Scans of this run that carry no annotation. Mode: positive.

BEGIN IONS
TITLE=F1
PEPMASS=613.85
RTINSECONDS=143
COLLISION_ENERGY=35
446.3314 999
580.2692 999
END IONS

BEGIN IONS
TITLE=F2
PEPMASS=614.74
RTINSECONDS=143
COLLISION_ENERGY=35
591.3957 999
END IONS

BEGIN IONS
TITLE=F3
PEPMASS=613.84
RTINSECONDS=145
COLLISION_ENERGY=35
347.2601 999
605.6768 444
END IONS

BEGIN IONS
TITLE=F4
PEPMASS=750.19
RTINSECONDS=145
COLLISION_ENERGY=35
260.6043 734
406.7228 387
686.7886 999
END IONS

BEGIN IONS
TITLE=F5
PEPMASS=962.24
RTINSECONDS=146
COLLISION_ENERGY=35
764.1975 999
852.7159 764
END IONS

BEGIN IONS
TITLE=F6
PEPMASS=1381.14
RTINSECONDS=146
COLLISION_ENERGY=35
521.8558 416
1073.7634 999
END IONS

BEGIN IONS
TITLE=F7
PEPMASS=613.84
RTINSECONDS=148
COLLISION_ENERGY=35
200.5802 258
367.2164 999
END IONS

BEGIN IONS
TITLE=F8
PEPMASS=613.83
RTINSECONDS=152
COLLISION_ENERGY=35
259.5682 664
405.3854 999
END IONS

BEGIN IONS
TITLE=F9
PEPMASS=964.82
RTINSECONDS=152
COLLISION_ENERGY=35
897.3264 999
END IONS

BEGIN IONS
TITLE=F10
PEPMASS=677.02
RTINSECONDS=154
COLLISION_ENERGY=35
414.8672 999
END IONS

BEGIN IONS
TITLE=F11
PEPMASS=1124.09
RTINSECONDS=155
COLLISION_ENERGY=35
378.7173 999
END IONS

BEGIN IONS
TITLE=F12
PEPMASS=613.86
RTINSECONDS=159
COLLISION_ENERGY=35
187.2322 999
320.7039 989
END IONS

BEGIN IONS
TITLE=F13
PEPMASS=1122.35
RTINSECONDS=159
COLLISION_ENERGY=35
295.3288 999
END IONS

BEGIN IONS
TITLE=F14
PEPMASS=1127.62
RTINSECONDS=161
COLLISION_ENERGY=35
554.5166 999
END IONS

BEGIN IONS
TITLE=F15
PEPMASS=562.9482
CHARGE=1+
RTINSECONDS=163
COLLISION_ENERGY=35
297.1661 841
431.1230 999
552.8310 920
END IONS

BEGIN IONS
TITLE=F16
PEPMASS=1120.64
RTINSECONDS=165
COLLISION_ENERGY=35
445.0040 480
801.4473 536
904.1833 999
END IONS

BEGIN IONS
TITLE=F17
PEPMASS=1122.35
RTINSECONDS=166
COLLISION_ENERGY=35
319.7341 999
END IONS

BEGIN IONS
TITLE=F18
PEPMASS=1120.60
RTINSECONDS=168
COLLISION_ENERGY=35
833.7700 999
END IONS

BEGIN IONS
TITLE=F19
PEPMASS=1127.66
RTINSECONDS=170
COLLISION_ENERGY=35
658.6125 999
942.3994 809
END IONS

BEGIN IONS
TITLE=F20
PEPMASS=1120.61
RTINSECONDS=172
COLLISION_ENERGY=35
536.8817 556
870.7860 606
927.7063 408
961.0658 999
END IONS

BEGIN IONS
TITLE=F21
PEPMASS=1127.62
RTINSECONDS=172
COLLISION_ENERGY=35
793.1120 999
1031.0386 330
END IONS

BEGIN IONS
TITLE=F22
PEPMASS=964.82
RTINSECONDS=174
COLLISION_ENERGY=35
672.0220 999
END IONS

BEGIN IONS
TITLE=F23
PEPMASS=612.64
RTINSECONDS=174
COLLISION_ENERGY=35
346.7276 999
END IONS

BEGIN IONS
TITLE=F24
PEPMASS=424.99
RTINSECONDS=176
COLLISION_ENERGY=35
312.3194 999
END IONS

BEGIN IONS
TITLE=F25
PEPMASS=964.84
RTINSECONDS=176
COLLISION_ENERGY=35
440.3675 455
553.6945 999
865.4335 567
END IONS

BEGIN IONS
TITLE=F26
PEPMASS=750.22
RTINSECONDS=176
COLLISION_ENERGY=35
204.4904 999
END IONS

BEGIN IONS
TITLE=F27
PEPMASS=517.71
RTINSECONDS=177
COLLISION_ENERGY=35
264.6237 919
455.6136 999
END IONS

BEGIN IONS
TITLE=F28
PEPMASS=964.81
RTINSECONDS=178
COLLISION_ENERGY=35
418.7992 956
517.6582 735
576.4032 906
615.7877 999
685.5297 423
END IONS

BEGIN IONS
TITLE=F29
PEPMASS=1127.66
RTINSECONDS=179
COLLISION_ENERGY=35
318.0264 979
402.1333 999
END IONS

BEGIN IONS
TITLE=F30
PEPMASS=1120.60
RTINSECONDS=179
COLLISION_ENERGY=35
452.2755 999
END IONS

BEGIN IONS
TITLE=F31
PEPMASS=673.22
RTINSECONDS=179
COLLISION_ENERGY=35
218.7049 309
499.0833 999
END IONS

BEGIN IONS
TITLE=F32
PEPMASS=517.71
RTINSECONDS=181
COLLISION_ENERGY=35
215.6015 999
END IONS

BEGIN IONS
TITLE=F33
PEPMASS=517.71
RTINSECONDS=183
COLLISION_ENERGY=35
230.9910 999
END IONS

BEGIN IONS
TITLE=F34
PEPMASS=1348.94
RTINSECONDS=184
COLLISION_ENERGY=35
373.0690 999
608.9014 267
1234.3169 136
END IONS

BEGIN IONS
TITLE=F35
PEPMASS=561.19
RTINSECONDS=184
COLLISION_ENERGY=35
455.1387 999
END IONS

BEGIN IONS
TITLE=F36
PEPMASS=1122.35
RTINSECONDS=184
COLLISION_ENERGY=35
314.8188 253
458.8788 524
613.1399 282
751.3335 999
1012.5354 318
END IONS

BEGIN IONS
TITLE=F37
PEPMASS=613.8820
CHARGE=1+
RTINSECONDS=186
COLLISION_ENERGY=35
558.5450 999
END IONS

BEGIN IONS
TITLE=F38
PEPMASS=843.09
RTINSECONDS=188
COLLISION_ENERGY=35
262.6989 445
306.7481 999
END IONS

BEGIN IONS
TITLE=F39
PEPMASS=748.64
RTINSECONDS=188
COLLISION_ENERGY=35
283.3755 999
END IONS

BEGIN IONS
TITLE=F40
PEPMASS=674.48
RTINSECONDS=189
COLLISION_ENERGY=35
380.9160 999
END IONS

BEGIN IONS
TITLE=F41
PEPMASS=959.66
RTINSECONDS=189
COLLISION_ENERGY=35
653.7883 999
END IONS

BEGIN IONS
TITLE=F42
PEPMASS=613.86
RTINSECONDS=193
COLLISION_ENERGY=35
331.8894 999
END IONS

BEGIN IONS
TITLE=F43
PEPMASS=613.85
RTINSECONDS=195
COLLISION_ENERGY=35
599.7719 999
END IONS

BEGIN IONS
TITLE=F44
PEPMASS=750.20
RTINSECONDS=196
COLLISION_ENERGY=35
238.4341 434
362.0116 999
END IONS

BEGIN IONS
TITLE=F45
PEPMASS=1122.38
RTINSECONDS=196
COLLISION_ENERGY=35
758.7281 999
END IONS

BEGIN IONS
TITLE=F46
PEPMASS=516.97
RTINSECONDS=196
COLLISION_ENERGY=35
507.7913 999
END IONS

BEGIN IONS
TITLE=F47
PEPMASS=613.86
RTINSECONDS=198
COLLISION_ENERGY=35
414.2920 999
END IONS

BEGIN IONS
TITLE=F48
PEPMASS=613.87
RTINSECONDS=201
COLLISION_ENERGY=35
461.3491 999
END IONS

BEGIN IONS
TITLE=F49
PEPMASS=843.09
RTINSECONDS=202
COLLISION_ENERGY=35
498.0092 999
END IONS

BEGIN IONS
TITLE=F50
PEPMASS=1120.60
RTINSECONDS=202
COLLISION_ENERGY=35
577.0951 514
917.7507 999
END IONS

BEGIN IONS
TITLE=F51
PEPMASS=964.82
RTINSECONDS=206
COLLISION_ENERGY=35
580.2244 999
724.2205 534
END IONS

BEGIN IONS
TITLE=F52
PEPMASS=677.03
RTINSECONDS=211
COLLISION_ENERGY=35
494.3860 370
500.9517 999
END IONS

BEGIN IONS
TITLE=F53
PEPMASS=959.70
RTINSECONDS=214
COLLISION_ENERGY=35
649.8130 999
END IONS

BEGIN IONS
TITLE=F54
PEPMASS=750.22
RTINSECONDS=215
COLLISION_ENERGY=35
209.3974 582
645.6948 326
747.1912 999
END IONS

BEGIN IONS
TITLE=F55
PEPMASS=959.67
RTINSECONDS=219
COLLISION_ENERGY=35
495.2952 999
502.3303 737
END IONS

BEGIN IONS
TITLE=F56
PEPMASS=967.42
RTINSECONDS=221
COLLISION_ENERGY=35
492.6445 999
END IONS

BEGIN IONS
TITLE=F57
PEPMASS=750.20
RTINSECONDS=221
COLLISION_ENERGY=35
745.5394 999
END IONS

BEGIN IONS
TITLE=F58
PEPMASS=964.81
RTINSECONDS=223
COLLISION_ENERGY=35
409.0983 999
END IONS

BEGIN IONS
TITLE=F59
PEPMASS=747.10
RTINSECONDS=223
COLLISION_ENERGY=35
463.3080 999
END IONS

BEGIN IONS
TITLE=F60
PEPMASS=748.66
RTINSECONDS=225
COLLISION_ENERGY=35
345.5660 999
END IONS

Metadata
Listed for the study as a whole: food metagenome, blank sample
Acquired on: LTQ-FT (Thermo Fisher Scientific)
Sample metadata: organism: food metagenome; food: Tofu
Title: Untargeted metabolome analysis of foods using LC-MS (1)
